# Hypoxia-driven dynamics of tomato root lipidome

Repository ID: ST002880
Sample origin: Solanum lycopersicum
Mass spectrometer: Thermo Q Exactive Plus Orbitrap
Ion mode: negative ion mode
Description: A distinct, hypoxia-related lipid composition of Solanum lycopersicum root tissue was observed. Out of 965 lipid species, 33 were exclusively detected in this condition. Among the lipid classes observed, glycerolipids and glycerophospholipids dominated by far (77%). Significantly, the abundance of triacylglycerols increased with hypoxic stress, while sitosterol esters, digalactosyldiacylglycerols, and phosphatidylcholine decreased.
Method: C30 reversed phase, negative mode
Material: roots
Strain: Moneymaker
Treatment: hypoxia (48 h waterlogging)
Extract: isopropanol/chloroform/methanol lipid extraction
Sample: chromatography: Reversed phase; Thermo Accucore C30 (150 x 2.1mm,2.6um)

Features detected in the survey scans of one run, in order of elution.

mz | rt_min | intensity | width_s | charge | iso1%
112.9460 | 14.42 | 1.4e5 | 5 | - | -
113.0220 | 14.42 | 9.7e4 | 2 | - | -
158.9898 | 14.42 | 9.3e4 | 21 | - | -
754.5395 | 14.42 | 3.8e5 | 10 | 1 | 47
112.9803 | 14.42 | 1.5e5 | 11 | - | -
100.9321 | 14.43 | 5.7e5 | 2 | - | -
112.9802 | 14.43 | 1.5e5 | 7 | - | -
113.0229 | 14.44 | 1.7e5 | 2 | - | -
799.5580 | 14.45 | 2.5e5 | 11 | 1 | 48
761.5340 | 14.45 | 2.1e5 | 12 | 1 | 45
523.3559 | 14.45 | 6.8e4 | 12 | - | -
842.5919 | 14.50 | 2.5e5 | 12 | 1 | 48
601.3434 | 14.52 | 2.0e5 | 11 | 1 | 40
112.9447 | 14.55 | 1.4e5 | 9 | - | -
113.0236 | 14.56 | 1.6e5 | 2 | - | -
112.9459 | 14.58 | 1.3e5 | 3 | - | -
112.9802 | 14.59 | 1.5e5 | 8 | - | -
113.9875 | 14.61 | 4.9e5 | 3 | - | -
248.9603 | 14.61 | 2.9e5 | 27 | - | -
963.6265 | 14.61 | 2.4e5 | 13 | 1 | 55
113.0229 | 14.61 | 2.0e5 | 5 | - | -
825.5738 | 14.61 | 1.4e5 | 12 | 1 | 53
146.9225 | 14.61 | 1.3e5 | 20 | - | -
587.4683 | 14.65 | 2.8e5 | 15 | 1 | 44
112.9805 | 14.65 | 1.6e5 | 9 | - | -
113.9875 | 14.66 | 4.8e5 | 3 | - | -
112.9448 | 14.70 | 1.4e5 | 6 | - | -
113.0240 | 14.72 | 1.3e5 | 2 | - | -
112.9801 | 14.73 | 1.6e5 | 10 | - | -
113.0229 | 14.76 | 1.9e5 | 4 | - | -
146.9225 | 14.78 | 1.4e5 | 9 | - | -
113.9875 | 14.79 | 5.4e5 | 9 | - | -
989.6422 | 14.79 | 1.4e5 | 13 | - | -
113.0237 | 14.81 | 1.5e5 | 4 | - | -
158.9899 | 14.81 | 1.1e5 | 28 | - | -
990.6456 | 14.81 | 7.3e4 | 15 | 1 | 46
114.9884 | 14.83 | 1.2e5 | 87 | - | -
112.9803 | 14.84 | 1.9e5 | 13 | - | -
113.9875 | 14.86 | 5.7e5 | 4 | - | -
593.3515 | 14.86 | 1.0e5 | 9 | 1 | 55
190.8876 | 14.86 | 6.8e4 | 23 | - | -
145.9224 | 14.88 | 5.0e5 | 13 | - | -
149.9357 | 14.88 | 3.9e5 | 115 | - | -
812.5451 | 14.88 | 3.5e5 | 10 | 1 | 45
133.9223 | 14.88 | 2.1e5 | 15 | - | -
117.9177 | 14.88 | 1.8e5 | 13 | - | -
112.9874 | 14.88 | 1.6e5 | 11 | - | -
219.8781 | 14.88 | 1.4e5 | 15 | - | -
216.8791 | 14.88 | 1.3e5 | 22 | - | -
690.5081 | 14.88 | 1.3e5 | 7 | 1 | 37
112.9466 | 14.88 | 9.4e4 | 8 | - | -
342.8550 | 14.88 | 8.3e4 | 22 | - | -
341.8573 | 14.88 | 6.6e4 | 21 | - | -
117.9350 | 14.90 | 3.7e5 | 9 | - | -
156.9800 | 14.90 | 3.1e5 | 12 | 1 | 5
142.9278 | 14.90 | 2.4e5 | 13 | - | -
220.8770 | 14.90 | 1.6e5 | 15 | - | -
101.9323 | 14.90 | 1.5e5 | 12 | - | -
113.9248 | 14.91 | 2.9e5 | 13 | - | -
131.9144 | 14.91 | 1.4e5 | 12 | 1 | 9
173.9253 | 14.91 | 1.2e5 | 42 | - | -
162.8924 | 14.91 | 7.8e4 | 23 | - | -
271.0160 | 14.91 | 6.9e4 | 15 | - | -
160.8916 | 14.91 | 6.3e4 | 8 | - | -
222.8777 | 14.92 | 2.0e5 | 35 | - | -
258.9007 | 14.92 | 1.6e5 | 9 | - | -
189.9203 | 14.93 | 4.3e5 | 26 | - | -
117.9273 | 14.93 | 3.4e5 | 15 | 1 | 10
113.0226 | 14.93 | 2.1e5 | 9 | - | -
749.5339 | 14.93 | 1.9e5 | 9 | - | -
159.9778 | 14.93 | 1.8e5 | 13 | - | -
100.9245 | 14.93 | 1.5e5 | 15 | - | -
134.8934 | 14.93 | 1.2e5 | 10 | - | -
218.8774 | 14.93 | 8.1e4 | 17 | - | -
221.8783 | 14.93 | 8.0e4 | 24 | - | -
113.9875 | 14.94 | 5.6e5 | 5 | - | -
117.9350 | 14.94 | 3.6e5 | 4 | - | -
160.9728 | 14.94 | 1.8e5 | 12 | - | -
114.9327 | 14.94 | 1.5e5 | 15 | - | -
213.9102 | 14.94 | 9.1e4 | 9 | 1 | 12
303.8984 | 14.94 | 6.3e4 | 9 | 1 | 30
130.9277 | 14.95 | 9.0e4 | 15 | - | -
160.9173 | 14.95 | 7.2e4 | 12 | - | -
200.8581 | 14.95 | 6.2e4 | 8 | - | -
116.9196 | 14.95 | 5.4e5 | 3 | - | -
145.9301 | 14.95 | 1.4e5 | 27 | - | -
770.5708 | 14.95 | 6.6e4 | 9 | - | -
224.8798 | 14.96 | 8.5e4 | 17 | - | -
750.5374 | 14.97 | 7.7e4 | 9 | - | -
112.9452 | 14.98 | 1.8e5 | 15 | - | -
103.0386 | 14.98 | 1.1e5 | 39 | - | -
113.9875 | 14.99 | 5.2e5 | 7 | - | -
158.9899 | 15.00 | 1.0e5 | 22 | - | -
112.9804 | 15.01 | 1.5e5 | 12 | - | -
754.5395 | 15.03 | 1.2e5 | 12 | - | -
792.5764 | 15.03 | 1.9e5 | 14 | 1 | 50
112.9459 | 15.03 | 1.6e5 | 5 | - | -
112.9803 | 15.06 | 1.3e5 | 7 | - | -
677.5841 | 15.06 | 6.2e4 | 12 | - | -
100.9321 | 15.07 | 4.1e5 | 4 | - | -
756.5543 | 15.07 | 6.5e4 | 13 | 1 | 59
113.0230 | 15.08 | 1.6e5 | 6 | - | -
112.9447 | 15.08 | 1.1e5 | 3 | - | -
113.9875 | 15.12 | 3.9e5 | 2 | - | -
100.9322 | 15.12 | 3.7e5 | 3 | - | -
113.0237 | 15.12 | 1.2e5 | 3 | - | -
832.5985 | 15.13 | 4.0e5 | 13 | 1 | 24
112.9805 | 15.13 | 1.4e5 | 8 | - | -
856.6077 | 15.17 | 1.4e5 | 15 | 1 | 51
113.0226 | 15.18 | 1.5e5 | 2 | - | -
652.5137 | 15.21 | 5.0e5 | 13 | 1 | 39
584.5261 | 15.21 | 5.0e5 | 12 | 1 | 39
989.6421 | 15.21 | 1.9e5 | 11 | 1 | 58
813.5756 | 15.21 | 7.8e4 | 8 | - | -
814.5586 | 15.22 | 9.2e4 | 8 | - | -
698.5043 | 15.22 | 7.2e4 | 7 | - | -
113.9875 | 15.22 | 4.3e5 | 6 | - | -
112.9799 | 15.23 | 1.3e5 | 4 | - | -
113.0230 | 15.24 | 1.7e5 | 8 | - | -
112.9802 | 15.26 | 1.3e5 | 12 | - | -
116.9199 | 15.31 | 3.4e5 | 3 | - | -
180.9723 | 15.32 | 8.9e4 | 24 | - | -
863.5656 | 15.33 | 9.6e4 | 10 | - | -
248.9603 | 15.35 | 5.5e5 | 14 | 1 | 5
103.0386 | 15.35 | 1.0e5 | 11 | - | -
112.9451 | 15.37 | 1.5e5 | 6 | - | -
342.8550 | 15.37 | 1.3e5 | 17 | - | -
146.9225 | 15.37 | 1.3e5 | 34 | 1 | 8
341.8573 | 15.37 | 1.1e5 | 17 | - | -
977.6420 | 15.37 | 8.4e4 | 10 | 1 | 47
112.9808 | 15.38 | 1.4e5 | 4 | - | -
116.9196 | 15.39 | 4.4e5 | 2 | - | -
197.9625 | 15.39 | 9.2e4 | 17 | - | -
112.9806 | 15.40 | 1.7e5 | 11 | - | -
113.9248 | 15.40 | 2.1e5 | 10 | - | -
261.9141 | 15.40 | 8.4e4 | 15 | - | -
116.9195 | 15.41 | 5.3e5 | 4 | - | -
117.9350 | 15.44 | 3.7e5 | 12 | - | -
160.9782 | 15.45 | 8.2e4 | 47 | - | -
113.9248 | 15.47 | 2.5e5 | 5 | - | -
134.8934 | 15.47 | 2.5e5 | 22 | - | -
117.9177 | 15.47 | 1.5e5 | 14 | - | -
112.9800 | 15.47 | 1.5e5 | 3 | - | -
258.9008 | 15.48 | 2.9e5 | 11 | - | -
844.6076 | 15.48 | 2.7e5 | 13 | 1 | 51
200.8582 | 15.48 | 1.3e5 | 10 | - | -
136.8904 | 15.48 | 8.7e4 | 14 | - | -
113.9875 | 15.50 | 5.4e5 | 16 | - | -
117.9350 | 15.50 | 3.8e5 | 13 | - | -
113.0228 | 15.50 | 2.1e5 | 5 | - | -
699.4974 | 15.50 | 9.8e4 | 48 | 1 | 48
112.9443 | 15.51 | 1.3e5 | 3 | - | -
259.9006 | 15.51 | 6.5e4 | 12 | - | -
117.9177 | 15.52 | 1.6e5 | 3 | - | -
112.9802 | 15.53 | 1.7e5 | 9 | - | -
475.3791 | 15.53 | 7.6e4 | 11 | - | -
814.6057 | 15.55 | 7.4e4 | 7 | 1 | 43
112.9456 | 15.55 | 1.8e5 | 9 | - | -
117.9177 | 15.56 | 1.5e5 | 11 | - | -
116.9196 | 15.58 | 5.1e5 | 2 | - | -
113.0234 | 15.59 | 1.8e5 | 2 | - | -
113.0225 | 15.61 | 2.0e5 | 6 | - | -
116.9196 | 15.63 | 4.4e5 | 3 | - | -
112.9804 | 15.64 | 1.8e5 | 15 | - | -
738.5070 | 15.64 | 6.3e4 | 11 | 1 | 40
113.9875 | 15.64 | 5.4e5 | 2 | - | -
956.6752 | 15.64 | 2.9e5 | 11 | 1 | 70
749.5341 | 15.64 | 1.9e5 | 14 | 1 | 43
930.6597 | 15.69 | 9.3e4 | 12 | 1 | 68
112.9461 | 15.71 | 1.4e5 | 9 | - | -
116.9196 | 15.71 | 4.1e5 | 2 | - | -
768.5552 | 15.72 | 2.1e5 | 13 | 1 | 52
113.9875 | 15.75 | 5.1e5 | 3 | - | -
113.0230 | 15.76 | 1.9e5 | 9 | - | -
116.9196 | 15.78 | 5.0e5 | 4 | - | -
113.9248 | 15.78 | 2.3e5 | 4 | - | -
112.9805 | 15.79 | 1.7e5 | 15 | - | -
100.9245 | 15.81 | 1.5e5 | 31 | - | -
158.9898 | 15.81 | 1.0e5 | 40 | - | -
117.9349 | 15.82 | 4.6e5 | 9 | - | -
112.9449 | 15.82 | 1.7e5 | 7 | - | -
113.9875 | 15.85 | 5.7e5 | 9 | - | -
117.9177 | 15.85 | 2.0e5 | 9 | - | -
732.5460 | 15.85 | 7.5e4 | 11 | 1 | 23
160.8916 | 15.85 | 6.6e4 | 30 | - | -
113.9248 | 15.89 | 2.9e5 | 16 | - | -
112.9803 | 15.90 | 1.7e5 | 17 | - | -
117.9350 | 15.91 | 4.3e5 | 5 | - | -
844.6074 | 15.91 | 2.5e5 | 14 | - | -
113.0231 | 15.92 | 2.0e5 | 7 | - | -
112.9457 | 15.95 | 1.7e5 | 8 | - | -
845.6110 | 15.95 | 1.4e5 | 13 | 1 | 29
738.5505 | 15.96 | 1.1e5 | 11 | 1 | 41
589.4841 | 15.96 | 7.8e4 | 11 | 1 | 53
826.5608 | 15.99 | 1.0e5 | 14 | 1 | 34
712.5194 | 16.01 | 1.4e5 | 12 | 1 | 59
103.0386 | 16.01 | 1.3e5 | 51 | - | -
158.9897 | 16.01 | 9.9e4 | 14 | - | -
113.9875 | 16.02 | 5.7e5 | 6 | - | -
117.9350 | 16.03 | 4.3e5 | 6 | - | -
666.5294 | 16.03 | 3.4e5 | 12 | 1 | 43
598.5418 | 16.03 | 2.5e5 | 12 | 1 | 41
857.6110 | 16.03 | 1.2e5 | 12 | 1 | 39
113.0230 | 16.04 | 2.1e5 | 11 | - | -
149.9357 | 16.06 | 4.1e5 | 38 | 1 | 3
756.5552 | 16.06 | 2.6e5 | 11 | 1 | 48
856.6075 | 16.06 | 2.3e5 | 12 | - | -
117.9177 | 16.06 | 2.1e5 | 11 | - | -
160.8916 | 16.06 | 8.6e4 | 28 | - | -
162.0186 | 16.06 | 6.7e4 | 270 | - | -
794.5709 | 16.06 | 6.5e4 | 11 | 1 | 58
113.9875 | 16.08 | 5.7e5 | 8 | - | -
117.9350 | 16.08 | 4.3e5 | 4 | - | -
832.6077 | 16.08 | 3.1e5 | 12 | 1 | 56
112.9804 | 16.08 | 1.8e5 | 18 | - | -
112.9455 | 16.08 | 1.8e5 | 10 | - | -
100.9245 | 16.08 | 1.7e5 | 17 | - | -
173.9253 | 16.08 | 1.0e5 | 88 | - | -
113.0240 | 16.09 | 1.2e5 | 8 | - | -
130.9277 | 16.12 | 1.3e5 | 30 | - | -
547.3617 | 16.12 | 7.2e4 | 66 | - | -
113.9248 | 16.15 | 3.2e5 | 3 | - | -
199.8504 | 16.15 | 6.4e4 | 61 | - | -
112.9460 | 16.16 | 1.8e5 | 14 | - | -
134.9205 | 16.19 | 8.3e4 | 70 | - | -
128.9583 | 16.20 | 6.1e4 | 88 | - | -
535.4157 | 16.22 | 3.4e5 | 11 | 1 | 41
815.5642 | 16.23 | 3.3e5 | 14 | 1 | 30
112.9804 | 16.24 | 2.0e5 | 18 | - | -
501.3949 | 16.26 | 7.8e4 | 7 | 1 | 39
113.9875 | 16.27 | 5.6e5 | 9 | - | -
118.9228 | 16.27 | 3.3e5 | 14 | - | -
117.9177 | 16.27 | 2.2e5 | 56 | - | -
113.0238 | 16.27 | 1.4e5 | 6 | - | -
137.0232 | 16.27 | 7.8e4 | 167 | - | -
189.9203 | 16.28 | 5.0e5 | 256 | - | -
258.9007 | 16.28 | 4.5e5 | 36 | - | -
134.8934 | 16.28 | 3.5e5 | 16 | - | -
113.0229 | 16.28 | 2.2e5 | 12 | - | -
112.9804 | 16.28 | 1.7e5 | 9 | - | -
200.8582 | 16.28 | 1.6e5 | 39 | - | -
136.8904 | 16.28 | 1.2e5 | 32 | - | -
259.9006 | 16.28 | 9.7e4 | 38 | - | -
827.5914 | 16.28 | 9.6e4 | 12 | 1 | 49
336.8557 | 16.28 | 8.3e4 | 40 | - | -
142.9278 | 16.33 | 3.3e5 | 53 | - | -
113.9875 | 16.34 | 5.1e5 | 8 | - | -
112.9804 | 16.34 | 1.7e5 | 9 | - | -
100.9447 | 16.34 | 6.2e4 | 18 | - | -
145.9300 | 16.35 | 1.9e5 | 259 | - | -
131.9144 | 16.41 | 1.6e5 | 63 | - | -
114.9327 | 16.42 | 2.1e5 | 87 | - | -
112.9807 | 16.43 | 1.6e5 | 2 | - | -
113.0222 | 16.44 | 1.1e5 | 2 | - | -
160.8916 | 16.45 | 7.2e4 | 15 | - | -
112.9799 | 16.47 | 1.5e5 | 3 | - | -
160.9344 | 16.47 | 8.6e4 | 62 | - | -
112.9462 | 16.48 | 1.4e5 | 5 | - | -
113.9249 | 16.48 | 3.7e5 | 13 | - | -
134.8934 | 16.48 | 2.4e5 | 7 | - | -
756.5552 | 16.48 | 2.2e5 | 12 | 1 | 55
130.9277 | 16.48 | 1.5e5 | 75 | - | -
517.3898 | 16.48 | 1.5e5 | 9 | 1 | 35
303.8985 | 16.48 | 9.9e4 | 60 | - | -
117.9350 | 16.49 | 5.4e5 | 13 | - | -
113.9875 | 16.49 | 5.1e5 | 5 | - | -
585.3774 | 16.49 | 4.0e5 | 10 | 1 | 37
133.9223 | 16.49 | 3.2e5 | 135 | - | -
100.9245 | 16.49 | 2.3e5 | 35 | - | -
112.9803 | 16.50 | 1.7e5 | 8 | - | -
112.9803 | 16.52 | 1.7e5 | 17 | - | -
113.9248 | 16.55 | 3.6e5 | 5 | - | -
769.5585 | 16.58 | 3.4e5 | 11 | 1 | 26
112.9450 | 16.58 | 1.6e5 | 7 | - | -
113.0240 | 16.58 | 1.1e5 | 6 | - | -
334.8547 | 16.58 | 6.1e4 | 37 | - | -
113.9875 | 16.60 | 5.3e5 | 9 | - | -
158.9897 | 16.60 | 9.2e4 | 21 | - | -
113.0228 | 16.61 | 1.9e5 | 4 | - | -
744.5554 | 16.63 | 6.7e4 | 9 | 1 | 51
112.9456 | 16.67 | 1.7e5 | 6 | - | -
206.8827 | 16.69 | 6.5e4 | 65 | - | -
827.5898 | 16.69 | 6.3e4 | 10 | - | -
145.0495 | 16.71 | 2.0e5 | 243 | - | -
257.9085 | 16.72 | 8.5e4 | 68 | - | -
160.8916 | 16.73 | 7.5e4 | 11 | - | -
100.9245 | 16.74 | 1.7e5 | 19 | - | -
117.9350 | 16.76 | 4.2e5 | 4 | - | -
113.0235 | 16.76 | 2.0e5 | 4 | - | -
206.9721 | 16.76 | 6.1e4 | 19 | - | -
834.6140 | 16.76 | 1.3e5 | 10 | 1 | 20
180.9723 | 16.76 | 8.7e4 | 43 | - | -
113.9875 | 16.77 | 5.8e5 | 6 | - | -
113.0225 | 16.78 | 2.0e5 | 2 | - | -
112.9444 | 16.78 | 1.2e5 | 4 | - | -
112.9454 | 16.80 | 1.8e5 | 2 | - | -
991.6576 | 16.80 | 7.4e4 | 11 | 1 | 61
113.9875 | 16.81 | 5.5e5 | 2 | - | -
142.9277 | 16.81 | 2.2e5 | 6 | - | -
117.9349 | 16.82 | 4.0e5 | 4 | - | -
112.9804 | 16.82 | 1.9e5 | 13 | - | -
112.9805 | 16.82 | 1.6e5 | 18 | - | -
722.5551 | 16.83 | 1.1e5 | 9 | 1 | 44
158.9897 | 16.83 | 1.0e5 | 6 | - | -
756.5551 | 16.85 | 9.7e4 | 10 | 1 | 40
117.9349 | 16.86 | 4.0e5 | 3 | - | -
145.0494 | 16.86 | 1.9e5 | 29 | 1 | 9
114.9884 | 16.86 | 1.4e5 | 178 | - | -
158.9897 | 16.86 | 1.0e5 | 63 | - | -
654.5674 | 16.86 | 6.1e4 | 6 | 1 | 42
112.9453 | 16.88 | 1.8e5 | 7 | - | -
113.9875 | 16.90 | 5.1e5 | 4 | - | -
749.4994 | 16.91 | 7.8e4 | 13 | - | -
248.9602 | 16.92 | 2.6e5 | 22 | 1 | 6
142.9277 | 16.92 | 2.4e5 | 4 | - | -
156.9799 | 16.94 | 4.3e5 | 179 | - | -
937.5335 | 16.94 | 2.5e5 | 7 | 1 | 69
928.6341 | 16.94 | 1.8e5 | 9 | 1 | 57
975.6268 | 16.94 | 1.5e5 | 12 | 1 | 36
158.9675 | 16.94 | 6.1e4 | 32 | - | -
112.9464 | 16.95 | 1.0e5 | 3 | - | -
681.5121 | 16.95 | 9.1e4 | 9 | 1 | 39
135.8935 | 16.97 | 6.8e4 | 14 | - | -
134.8933 | 16.98 | 5.5e5 | 15 | - | -
117.9349 | 16.98 | 4.7e5 | 14 | - | -
974.6240 | 16.98 | 2.1e5 | 11 | - | -
103.0386 | 16.98 | 1.3e5 | 67 | - | -
146.9222 | 16.98 | 1.3e5 | 31 | - | -
849.5885 | 16.98 | 1.0e5 | 10 | - | -
136.8903 | 16.99 | 2.0e5 | 15 | - | -
932.6750 | 17.08 | 3.4e5 | 10 | 1 | 58
113.0226 | 17.08 | 2.0e5 | 6 | - | -
714.5070 | 17.10 | 8.5e4 | 9 | 1 | 46
934.6817 | 17.11 | 6.9e4 | 11 | - | -
134.8936 | 17.12 | 2.9e5 | 4 | - | -
113.0229 | 17.12 | 2.1e5 | 14 | - | -
112.9800 | 17.12 | 1.6e5 | 13 | - | -
113.9875 | 17.13 | 5.5e5 | 8 | - | -
113.9248 | 17.13 | 2.9e5 | 24 | - | -
840.5757 | 17.14 | 4.7e5 | 13 | 1 | 52
142.9278 | 17.14 | 2.6e5 | 11 | - | -
112.9809 | 17.14 | 1.7e5 | 11 | - | -
112.9458 | 17.17 | 1.7e5 | 10 | - | -
100.9245 | 17.17 | 1.8e5 | 12 | 1 | 11
101.9400 | 17.19 | 7.4e4 | 13 | - | -
112.9802 | 17.20 | 1.6e5 | 7 | - | -
100.9245 | 17.21 | 2.1e5 | 4 | - | -
131.9143 | 17.21 | 1.6e5 | 46 | - | -
173.9252 | 17.21 | 1.1e5 | 29 | - | -
119.9230 | 17.21 | 6.2e4 | 12 | - | -
870.6231 | 17.21 | 6.0e4 | 10 | 1 | 55
142.9277 | 17.22 | 3.3e5 | 6 | - | -
219.8781 | 17.22 | 2.4e5 | 239 | - | -
112.9803 | 17.22 | 1.5e5 | 9 | - | -
336.8556 | 17.22 | 9.0e4 | 23 | - | -
187.8879 | 17.22 | 8.0e4 | 36 | - | -
146.9206 | 17.23 | 1.5e5 | 16 | - | -
160.9344 | 17.23 | 7.5e4 | 16 | - | -
117.9349 | 17.25 | 5.5e5 | 9 | - | -
145.9255 | 17.25 | 9.2e4 | 22 | - | -
113.9248 | 17.27 | 3.9e5 | 16 | - | -
117.9177 | 17.28 | 2.3e5 | 21 | - | -
112.9800 | 17.28 | 1.8e5 | 6 | - | -
190.8875 | 17.28 | 1.2e5 | 171 | - | -
199.8503 | 17.28 | 7.9e4 | 16 | - | -
303.8984 | 17.29 | 8.6e4 | 15 | 1 | 30
461.4001 | 17.31 | 2.3e5 | 10 | 1 | 35
257.9084 | 17.31 | 9.1e4 | 42 | - | -
575.3929 | 17.31 | 8.0e4 | 11 | 1 | 41
160.8915 | 17.31 | 7.8e4 | 24 | - | -
101.9400 | 17.31 | 6.3e4 | 11 | - | -
113.0229 | 17.33 | 1.8e5 | 5 | - | -
112.9446 | 17.33 | 1.5e5 | 2 | - | -
112.9457 | 17.36 | 1.8e5 | 3 | - | -
113.0238 | 17.36 | 1.3e5 | 2 | - | -
744.5553 | 17.37 | 3.0e5 | 11 | 1 | 45
117.9177 | 17.37 | 1.6e5 | 6 | - | -
828.5762 | 17.38 | 2.8e5 | 15 | 1 | 54
113.0225 | 17.38 | 2.1e5 | 2 | - | -
103.0386 | 17.40 | 1.1e5 | 10 | - | -
112.9467 | 17.40 | 7.4e4 | 3 | - | -
113.0232 | 17.41 | 2.0e5 | 3 | - | -
858.6229 | 17.43 | 5.5e5 | 12 | 1 | 52
515.4468 | 17.43 | 7.0e4 | 12 | 1 | 38
112.9448 | 17.44 | 1.7e5 | 7 | - | -
248.9602 | 17.49 | 3.4e5 | 13 | 1 | 5
112.9461 | 17.49 | 1.7e5 | 3 | - | -
116.9196 | 17.50 | 5.6e5 | 4 | - | -
117.9349 | 17.50 | 4.1e5 | 7 | - | -
112.9801 | 17.50 | 1.8e5 | 24 | - | -
113.0236 | 17.50 | 1.7e5 | 2 | - | -
342.8549 | 17.50 | 1.2e5 | 22 | - | -
341.8573 | 17.50 | 9.8e4 | 20 | - | -
197.9624 | 17.50 | 8.9e4 | 43 | - | -
157.0495 | 17.50 | 6.6e4 | 520 | - | -
145.0494 | 17.55 | 2.0e5 | 84 | - | -
112.9883 | 17.55 | 1.9e5 | 228 | - | -
112.9874 | 17.55 | 1.5e5 | 18 | - | -
844.6518 | 17.55 | 1.4e5 | 10 | 1 | 47
846.6229 | 17.55 | 1.1e5 | 11 | - | -
